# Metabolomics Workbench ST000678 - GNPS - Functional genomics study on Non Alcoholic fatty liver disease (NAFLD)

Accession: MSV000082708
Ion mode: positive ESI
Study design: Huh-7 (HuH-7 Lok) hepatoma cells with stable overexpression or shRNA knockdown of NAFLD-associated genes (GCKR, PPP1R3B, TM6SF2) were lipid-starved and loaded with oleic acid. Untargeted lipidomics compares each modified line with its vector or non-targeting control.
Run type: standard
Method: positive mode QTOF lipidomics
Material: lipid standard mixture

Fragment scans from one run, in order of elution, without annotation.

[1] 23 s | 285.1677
#MZ	INTENSITY
59.0613	0.05
100.0401	0.03
104.9893	0.08
107.9661	0.09
120.9619	0.41
134.9986	0.47
139.0457	0.05
142.0813	0.20
154.1150	0.02
155.0272	0.30
164.9925	0.08
168.0650	0.05
182.0453	0.05
183.9483	0.07
184.0880	0.03
186.9926	0.06
201.1160	0.10
202.9626	1.00
203.0183	0.08
203.0308	0.10
203.0579	0.52
203.0960	0.07
210.0793	0.05
224.0573	0.30
225.0096	0.09
225.0420	0.19
226.9942	0.03
229.0953	0.17
243.1633	0.03
243.9337	0.15
267.1086	0.02
267.1225	0.08
267.1617	0.02
267.1854	0.02
268.1162	0.04
268.1563	0.04

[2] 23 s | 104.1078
#MZ	INTENSITY
58.0663	0.18
59.0759	0.01
60.0819	0.27
104.1055	1.00

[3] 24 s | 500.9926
#MZ	INTENSITY
104.9911	0.19
128.9625	0.02
172.9815	0.11
186.9966	0.60
223.0883	0.09
223.1384	0.03
254.9795	0.52
268.9970	0.84
274.9857	0.05
276.9670	0.05
292.9899	0.04
301.1378	0.11
314.9668	0.04
329.0919	0.03
336.9985	0.13
337.1549	0.13
351.0014	0.04
351.0184	0.04
380.9471	0.03
418.9847	0.31
419.0178	0.13
419.0932	0.03
419.1424	0.06
419.1828	0.06
433.0062	0.25
441.0424	0.13
441.0647	0.06
500.9895	1.00

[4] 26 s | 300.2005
#MZ	INTENSITY
88.1121	0.02
89.0610	0.09
104.9913	0.11
130.9375	0.03
133.0837	0.12
133.1031	0.03
159.0852	0.05
177.1124	0.12
180.9754	0.10
186.9953	0.21
258.9691	0.03
265.1747	0.05
272.0797	0.03
283.1115	0.08
283.1748	1.00
283.2303	0.04
283.2591	0.04
283.2719	0.02
300.2032	0.38

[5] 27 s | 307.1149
#MZ	INTENSITY
88.1140	0.05
88.9797	0.01
105.0330	0.02
147.0370	0.01
159.0796	0.01
160.0388	0.04
187.1411	0.01
194.1108	0.02
220.9738	0.02
223.1306	0.01
224.0867	0.01
225.0590	0.02
225.1055	0.04
229.1252	0.02
229.1594	0.02
247.0091	0.02
247.1353	0.01
248.1148	0.01
263.0186	0.07
289.1686	0.01
290.1691	0.01
307.1169	1.00

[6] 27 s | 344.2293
#MZ	INTENSITY
77.0406	0.02
88.1136	0.03
89.0606	0.06
98.9839	0.09
133.0844	0.13
153.0733	0.02
174.9920	0.05
177.1074	0.03
239.1422	0.02
251.0046	0.11
251.0475	0.05
302.1523	0.07
303.1458	0.22
309.1605	0.06
309.1955	0.03
327.0116	0.22
327.0798	1.00
327.1548	0.03
327.2029	0.68
327.2251	0.04
344.2289	0.57

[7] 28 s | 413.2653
#MZ	INTENSITY
95.0910	0.01
105.0679	0.03
105.0818	0.01
128.9513	0.03
248.9682	0.02
249.1418	0.01
262.9781	0.03
301.1270	0.01
301.1417	0.02
330.9673	0.07
344.9769	0.03
344.9957	0.02
350.9928	0.01
352.9403	0.01
353.0299	0.02
353.1360	0.02
395.1515	0.01
395.2846	0.03
413.2649	1.00

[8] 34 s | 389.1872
#MZ	INTENSITY
69.0365	0.02
77.0443	0.01
88.1134	0.01
89.0624	0.01
105.0716	0.26
106.0744	0.18
107.0776	0.05
111.0943	0.02
116.0709	0.01
119.0533	0.02
121.0630	0.06
122.0680	0.03
123.0704	0.02
129.0500	0.01
129.0581	0.01
147.0696	0.01
204.9692	0.01
260.1980	0.01
263.0207	0.01
265.0895	0.01
267.1179	0.01
268.1234	0.01
269.1306	0.06
282.9107	0.01
283.1066	0.03
328.9587	0.01
329.2045	0.01
345.0230	0.03
371.1568	0.01
371.1758	0.01
372.3177	0.04
389.1881	1.00

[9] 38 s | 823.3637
#MZ	INTENSITY
409.1616	0.27
437.1929	1.00
823.3651	0.41

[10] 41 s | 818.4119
#MZ	INTENSITY
119.0853	0.11
135.0843	0.03
267.1179	0.07
281.1389	0.08
387.1770	0.22
387.2007	0.07
404.2052	0.17
415.2130	1.00
415.2516	0.02
432.2391	0.71
757.5383	0.04
818.4131	0.21

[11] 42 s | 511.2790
#MZ	INTENSITY
97.0769	0.84
125.1073	0.03
293.1928	0.05
325.2179	0.20
352.1312	0.07
390.9022	0.06
410.1896	0.13
415.0751	0.04
423.0262	0.08
432.8951	0.14
451.1948	0.06
451.2125	0.04
494.2206	0.03
511.2720	1.00

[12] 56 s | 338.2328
#MZ	INTENSITY
59.0625	1.00
60.0662	0.17
60.0825	0.16
88.1099	0.03
149.0225	0.07
195.1249	0.04
214.9569	0.02
255.1460	0.03
279.0953	0.05
279.1653	0.07
280.1034	0.07
296.1985	0.02
296.9569	0.05
303.2220	0.03
320.1612	0.04
320.2213	0.03
321.2056	0.02
321.2641	0.25

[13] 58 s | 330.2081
#MZ	INTENSITY
91.0552	0.62
149.0227	1.00
205.0844	0.41
239.0674	0.07
257.2469	0.04
295.2301	0.04
295.2603	0.04
313.1435	0.99
313.2312	0.03
313.3034	0.02
330.2081	0.12

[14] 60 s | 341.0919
#MZ	INTENSITY
59.0614	0.04
88.1124	0.02
91.0552	0.02
98.9749	0.02
102.0864	0.01
102.1299	0.01
112.9217	0.01
144.1001	0.01
152.0579	0.04
152.0697	0.02
153.0746	0.02
158.9947	0.01
182.9763	0.01
194.9202	0.02
197.1204	0.01
199.0472	0.01
209.0740	0.01
214.9532	0.09
219.0150	0.01
223.1070	0.01
233.0393	0.01
236.9372	0.03
240.1392	0.01
251.0415	0.03
280.9316	0.01
280.9754	0.03
281.1694	0.01
296.9600	0.05
296.9845	0.01
297.0003	0.01
301.1387	0.02
322.9702	0.01
323.2619	0.01
324.1997	0.04
341.0929	1.00

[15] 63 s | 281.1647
#MZ	INTENSITY
121.0288	0.04
122.0313	0.04
123.0332	0.05
149.0232	0.54
150.0257	0.79
151.0280	1.00
198.0937	0.02
205.0836	0.05
206.0896	0.12
207.0912	0.21
281.1655	0.33

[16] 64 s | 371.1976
#MZ	INTENSITY
59.0626	1.00
88.1151	0.20
101.0607	0.04
111.0404	0.05
129.0533	0.28
166.9521	0.14
259.1867	0.08
268.2605	0.27
268.9736	0.26
274.2638	0.07
275.2756	0.25
289.1549	0.25
310.9620	0.05
326.9316	0.05
354.2449	0.06
355.0649	0.08
371.2015	0.65

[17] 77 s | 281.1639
#MZ	INTENSITY
98.9745	0.03
122.0306	0.04
123.0318	0.03
149.0225	0.54
150.0266	0.85
151.0286	1.00
198.0842	0.03
205.0861	0.07
206.0874	0.11
207.0906	0.25
281.1651	0.24

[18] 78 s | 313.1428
#MZ	INTENSITY
59.0647	0.03
91.0555	0.65
127.0893	0.02
149.0225	1.00
205.0882	0.31
239.0719	0.08
271.9392	0.03
296.1841	0.04
313.1455	0.51

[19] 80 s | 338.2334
#MZ	INTENSITY
59.0629	1.00
60.0655	0.18
60.0831	0.19
88.1202	0.02
149.0244	0.07
195.0665	0.02
205.0833	0.03
254.1806	0.02
255.1494	0.03
255.9772	0.03
279.0920	0.04
279.1566	0.02
280.1034	0.18
296.1986	0.02
296.9479	0.06
303.1404	0.04
321.1821	0.05
321.2199	0.05
321.3165	0.03

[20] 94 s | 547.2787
#MZ	INTENSITY
59.0625	0.09
71.0813	0.01
133.0898	0.04
148.0915	0.01
165.0884	0.01
177.1126	0.01
178.1170	0.01
247.2083	0.01
248.2128	0.04
291.2303	0.03
292.2293	0.02
292.2412	0.03
316.1936	0.01
336.2600	0.01
403.2299	0.03
404.2316	0.07
425.1570	0.01
486.9627	0.01
487.2353	0.02
503.1255	0.01
529.3627	0.01
529.3998	0.02
529.8751	0.02
530.3796	0.33
547.2789	1.00

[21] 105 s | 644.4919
#MZ	INTENSITY
89.0617	0.01
133.0843	0.03
177.1124	0.02
221.1356	0.02
257.2431	0.01
265.1628	0.01
366.2703	0.01
415.2705	0.01
459.2819	0.12
532.3436	0.01
548.2927	0.01
584.2672	0.04
584.2910	0.04
608.2838	0.01
608.3324	0.02
627.4640	0.12
644.4932	1.00

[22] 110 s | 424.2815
#MZ	INTENSITY
89.0608	0.04
98.9839	0.02
133.0856	0.05
155.0096	0.32
239.1487	0.06
253.2521	0.08
407.2549	1.00
407.3358	0.53
424.2815	0.43

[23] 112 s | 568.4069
#MZ	INTENSITY
184.0724	0.15
492.3417	0.06
510.3532	1.00
568.4054	0.17

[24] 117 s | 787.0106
#MZ	INTENSITY
473.2631	0.21
532.3351	1.00
787.0076	0.28

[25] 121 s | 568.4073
#MZ	INTENSITY
104.1078	0.02
184.0731	0.11
492.3436	0.08
510.3539	1.00
568.4069	0.15

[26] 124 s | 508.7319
#MZ	INTENSITY
88.1129	0.11
104.1155	0.12
118.1276	0.06
184.0755	1.00
230.2480	0.54
320.9277	0.32
448.8705	0.38
492.3552	0.59

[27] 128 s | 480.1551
#MZ	INTENSITY
149.0442	0.13
167.0564	0.07
207.0329	0.41
223.0638	0.80
241.0732	0.03
265.0204	0.06
267.0006	0.10
281.0521	1.00
297.0835	0.60
341.0175	0.07
355.0710	0.37
371.1019	0.47
429.0899	0.04
445.1185	0.19
463.1311	0.65
480.1560	0.22

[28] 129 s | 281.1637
#MZ	INTENSITY
121.0312	0.03
122.0341	0.05
123.0345	0.04
149.0231	0.54
150.0268	0.92
151.0280	1.00
198.9432	0.04
205.0848	0.08
206.0968	0.16
207.0933	0.27
248.9917	0.04
265.0245	0.03
281.1669	0.31

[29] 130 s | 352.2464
#MZ	INTENSITY
59.0633	0.04
74.0980	1.00
88.1186	0.05
209.1583	0.03
251.1030	0.11
251.1477	0.06
269.1683	0.06
279.0925	0.06
310.1793	0.13
335.2209	0.10
335.2700	0.10
335.2971	0.17
352.2448	0.70

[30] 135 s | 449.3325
#MZ	INTENSITY
59.0631	0.29
171.1479	0.04
195.1096	0.01
205.0824	0.01
285.0110	0.01
326.9384	0.02
345.1411	0.02
388.9772	0.02
389.1727	0.01
414.3451	0.01
419.2349	0.01
432.2255	0.03
449.3387	1.00

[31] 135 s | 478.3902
#MZ	INTENSITY
59.0621	0.05
84.0896	0.02
88.0795	0.03
88.1129	0.64
167.9913	0.04
168.0053	0.02
211.1089	0.03
281.0480	0.05
296.2010	0.04
377.1257	0.14
377.1989	0.47
418.2486	0.03
418.2789	0.02
437.1061	0.03
437.2018	0.08
437.2640	0.05
443.2599	0.01
460.2181	0.10
461.2726	0.02
478.3878	1.00

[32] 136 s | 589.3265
#MZ	INTENSITY
59.0622	0.05
263.1193	0.01
279.1618	0.01
301.1490	0.01
311.1491	0.04
311.2276	0.01
311.2576	0.06
311.2720	0.01
469.1541	0.02
527.1883	0.03
529.1296	0.02
529.1475	0.01
529.1734	0.02
553.1287	0.02
589.3241	1.00

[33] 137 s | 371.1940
#MZ	INTENSITY
59.0625	0.44
71.0868	0.02
101.0603	0.01
111.0400	0.01
115.9924	0.01
129.0538	0.10
166.9542	0.03
241.1874	0.01
259.1894	0.03
266.9958	0.04
267.0045	0.02
268.2629	0.02
268.9803	0.06
295.2351	0.07
308.9758	0.02
353.1957	0.03
353.2499	0.03
353.3176	0.03
355.0628	0.03
355.2145	0.03
371.1994	1.00

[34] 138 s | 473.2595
#MZ	INTENSITY
59.0623	0.13
88.1127	0.01
195.1057	0.03
216.9711	0.02
295.1938	0.22
296.2122	0.04
301.1454	0.04
350.9677	0.01
353.1266	0.01
353.1479	0.05
353.2355	0.04
354.2273	0.03
354.2521	0.01
355.2223	0.04
372.2224	0.01
377.2017	0.03
411.1809	0.02
413.1050	0.01
413.1251	0.01
413.1607	0.04
413.2126	0.02
413.2660	0.06
415.1055	0.01
415.2680	0.01
437.2612	0.01
473.2640	1.00

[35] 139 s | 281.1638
#MZ	INTENSITY
122.0307	0.03
123.0358	0.03
149.0214	0.59
150.0262	0.86
151.0284	1.00
198.0941	0.03
205.0852	0.08
206.0867	0.07
206.0976	0.04
207.0905	0.22
239.1507	0.02
281.1621	0.25

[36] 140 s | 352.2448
#MZ	INTENSITY
59.0616	0.06
74.0974	1.00
239.1543	0.07
279.0947	0.10
317.2437	0.06
335.2888	0.17
352.2473	0.65

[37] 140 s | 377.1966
#MZ	INTENSITY
59.0634	0.04
99.0864	0.06
214.9592	0.07
217.0503	0.17
256.9645	1.00
256.9885	0.04
261.0431	0.09
261.0612	0.06
295.1913	0.48
295.2003	0.14
299.1990	0.08
317.0200	0.08
336.2077	0.13
342.2069	0.16

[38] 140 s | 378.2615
#MZ	INTENSITY
55.0541	0.06
59.0643	0.02
83.0896	0.18
88.1130	0.17
100.1131	1.00
255.9796	0.08
256.9525	0.09
256.9735	0.47
257.9616	0.21
291.1991	0.18
295.1782	0.05
295.1971	0.05
295.2134	0.27
296.1858	0.21
296.1981	0.27
297.0058	0.09
361.2925	0.23
361.3242	0.15

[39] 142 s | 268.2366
#MZ	INTENSITY
59.0497	0.06
84.0832	0.24
108.0765	0.19
125.1022	0.23
126.0860	0.18
127.0842	0.09
143.1523	0.39
143.1646	0.06
149.0200	0.13
152.1062	0.46
165.9545	0.07
167.1193	0.10
167.1580	0.14
209.1650	0.22
227.0545	0.16
233.1508	0.12
250.1455	0.04
251.1748	0.23
268.2401	1.00

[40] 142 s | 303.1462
#MZ	INTENSITY
156.0669	0.01
303.1478	1.00
